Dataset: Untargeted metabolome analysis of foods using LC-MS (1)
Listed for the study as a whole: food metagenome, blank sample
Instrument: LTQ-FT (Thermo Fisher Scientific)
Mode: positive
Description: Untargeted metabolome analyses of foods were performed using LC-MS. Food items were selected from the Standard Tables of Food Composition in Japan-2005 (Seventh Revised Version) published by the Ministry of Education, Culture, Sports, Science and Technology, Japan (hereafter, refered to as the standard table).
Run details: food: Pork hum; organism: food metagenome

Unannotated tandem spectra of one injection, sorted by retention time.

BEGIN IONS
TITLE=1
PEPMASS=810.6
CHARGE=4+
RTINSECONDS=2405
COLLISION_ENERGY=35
797.8 100
778.8 87
928.0 68
791.6 66
885.2 46
970.5 39
841.2 30
1009.0 30
884.5 28
1981.5 21
787.0 19
1038.2 18
802.0 18
1988.3 18
1966.5 17
1985.5 16
971.2 16
1934.9 16
780.0 15
797.2 13
774.3 12
730.8 11
793.1 11
1037.3 8
783.4 7
757.0 7
799.1 7
1994.4 7
773.5 6
1954.4 6
994.0 6
1003.1 5
842.1 5
728.5 5
1086.8 5
964.5 4
END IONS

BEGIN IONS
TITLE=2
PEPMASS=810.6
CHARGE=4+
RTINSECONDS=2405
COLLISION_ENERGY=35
797.4 100
778.5 83
927.6 82
884.6 69
970.5 50
791.4 47
1981.2 41
1972.4 39
1983.5 35
779.6 31
1008.8 26
786.9 22
774.3 21
840.9 20
964.5 19
1037.7 17
1995.1 13
1956.0 12
1840.6 12
921.9 10
792.9 10
730.6 8
928.6 6
1905.1 6
1095.3 6
1985.6 6
757.0 6
782.5 5
798.2 5
1986.9 5
1002.9 5
728.0 5
971.7 5
794.1 5
1753.9 5
783.6 5
END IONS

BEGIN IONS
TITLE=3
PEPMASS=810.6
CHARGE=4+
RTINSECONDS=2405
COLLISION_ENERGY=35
779.3 100
928.0 91
797.5 90
791.7 79
778.6 64
798.2 57
885.4 46
1957.3 45
841.2 40
884.7 40
970.4 35
787.4 34
774.4 34
801.9 33
971.0 27
928.7 23
1972.7 23
1960.7 22
1009.5 19
1008.8 18
1954.7 16
1038.2 14
1980.0 14
1971.0 13
1946.0 13
731.0 12
792.9 12
1947.0 12
1993.8 11
1037.2 10
965.2 10
1032.1 10
841.9 10
1994.7 9
769.3 9
1964.1 9
END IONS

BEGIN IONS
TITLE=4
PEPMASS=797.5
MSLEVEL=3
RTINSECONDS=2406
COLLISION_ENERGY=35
782.9 100
778.3 91
786.9 75
779.5 74
730.8 41
787.7 38
773.8 32
783.9 23
775.8 20
535.2 18
616.2 15
707.4 15
635.3 14
536.2 13
667.5 12
738.4 11
711.6 11
695.8 11
725.1 10
737.2 9
493.0 8
406.6 7
636.8 7
658.2 7
372.1 6
490.4 5
294.7 5
556.2 5
607.0 5
770.0 5
334.4 4
780.2 4
494.2 3
476.3 3
719.1 3
621.4 3
END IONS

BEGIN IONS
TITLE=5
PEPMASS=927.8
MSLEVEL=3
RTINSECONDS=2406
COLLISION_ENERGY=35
884.0 100
878.1 96
916.3 86
811.3 52
736.6 49
910.3 48
912.6 41
744.7 38
874.5 33
915.6 27
781.1 27
574.2 26
836.0 22
713.5 22
700.4 20
792.8 20
715.8 19
903.3 19
817.3 19
906.1 18
498.1 17
658.5 17
913.5 17
782.8 16
428.8 16
602.5 15
873.7 14
880.9 13
801.1 12
733.3 12
875.9 12
849.7 11
494.6 10
702.2 10
902.2 9
917.4 9
END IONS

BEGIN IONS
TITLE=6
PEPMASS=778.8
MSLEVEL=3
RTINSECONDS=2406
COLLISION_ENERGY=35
728.0 100
728.7 94
724.8 50
723.7 37
425.3 36
768.8 36
753.1 28
730.5 26
662.3 18
758.7 17
735.5 17
615.8 15
711.9 14
769.6 12
754.2 11
737.0 10
443.1 9
401.4 9
432.4 8
459.7 8
363.6 7
515.4 6
729.8 5
727.2 5
522.3 5
528.1 5
540.4 5
620.9 5
627.2 4
537.8 4
218.5 4
297.0 4
757.4 3
261.3 3
669.1 3
534.3 2
END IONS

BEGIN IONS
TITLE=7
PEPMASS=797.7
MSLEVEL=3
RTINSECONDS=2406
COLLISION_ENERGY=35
782.8 100
786.9 74
778.3 21
785.4 17
783.9 17
764.3 11
535.4 11
779.9 10
754.5 9
787.8 8
720.2 8
645.1 7
684.3 7
725.3 6
765.0 6
773.7 6
502.5 6
770.1 6
739.1 5
695.7 5
621.6 5
686.5 5
636.9 5
772.9 5
296.0 4
771.0 4
335.0 4
655.9 4
500.2 3
790.2 3
494.7 3
746.9 3
738.3 3
553.6 2
607.8 2
476.7 2
END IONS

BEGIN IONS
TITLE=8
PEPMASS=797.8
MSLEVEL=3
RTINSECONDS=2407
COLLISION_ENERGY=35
783.2 100
779.7 85
787.0 81
773.7 48
778.2 30
663.6 24
786.3 24
754.3 24
781.4 23
782.5 23
731.0 21
784.1 21
535.2 19
788.0 19
700.6 18
738.4 17
725.1 17
606.8 16
774.3 16
737.6 16
553.3 14
721.4 13
591.5 12
763.6 11
493.4 10
668.0 10
334.1 10
745.1 9
465.3 9
665.4 9
780.5 9
649.6 9
732.8 9
448.2 9
684.6 8
646.6 8
END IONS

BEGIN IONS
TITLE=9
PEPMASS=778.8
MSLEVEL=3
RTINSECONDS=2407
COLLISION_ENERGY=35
723.6 100
728.1 45
730.6 44
765.4 38
756.9 24
556.1 24
724.3 20
711.6 13
645.5 12
621.1 11
621.9 10
623.7 9
687.3 9
658.4 8
639.6 7
431.0 5
460.0 5
611.0 4
442.3 4
430.3 3
331.4 3
426.3 3
415.1 3
264.1 3
731.4 3
387.2 3
747.7 2
516.9 2
504.3 2
569.3 2
647.4 2
729.2 2
373.5 2
713.7 1
END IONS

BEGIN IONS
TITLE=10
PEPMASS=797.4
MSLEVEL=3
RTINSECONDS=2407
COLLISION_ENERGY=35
782.4 100
787.1 87
779.7 57
788.6 40
773.9 33
769.8 25
752.4 25
778.1 20
625.2 16
722.5 15
738.4 14
684.2 11
493.1 11
755.6 11
602.6 11
777.0 10
728.3 8
508.2 8
765.1 7
334.1 7
553.4 7
518.5 7
350.1 6
590.5 6
666.3 6
615.7 5
466.4 4
624.6 3
744.5 3
424.4 3
301.0 3
783.1 2
710.3 2
END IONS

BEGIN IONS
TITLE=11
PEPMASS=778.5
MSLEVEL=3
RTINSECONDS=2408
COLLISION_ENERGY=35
730.6 100
723.5 84
765.4 61
769.7 46
727.9 44
735.8 41
759.5 29
724.8 26
731.2 23
675.7 22
591.3 20
711.7 19
460.4 15
644.3 14
728.7 14
767.7 13
724.1 11
627.0 11
416.5 11
444.1 10
538.3 10
258.0 10
740.2 9
663.4 9
757.7 8
461.2 7
379.4 6
721.7 6
372.9 5
380.2 4
726.1 4
609.5 3
407.0 3
431.4 3
726.8 2
442.3 2
END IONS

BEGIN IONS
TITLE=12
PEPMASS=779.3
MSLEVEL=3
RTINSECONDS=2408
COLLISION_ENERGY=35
728.1 100
730.7 70
723.7 60
729.8 29
668.5 24
724.7 23
728.9 22
735.5 21
639.7 18
765.8 17
748.7 17
591.4 15
760.5 11
725.7 11
656.4 10
706.0 10
574.4 9
732.8 8
767.9 7
486.3 6
733.9 6
712.0 6
644.4 6
442.0 5
764.6 5
334.2 5
244.6 5
573.5 5
759.4 5
460.2 4
621.6 4
444.0 4
732.1 4
720.0 3
757.2 3
515.4 3
END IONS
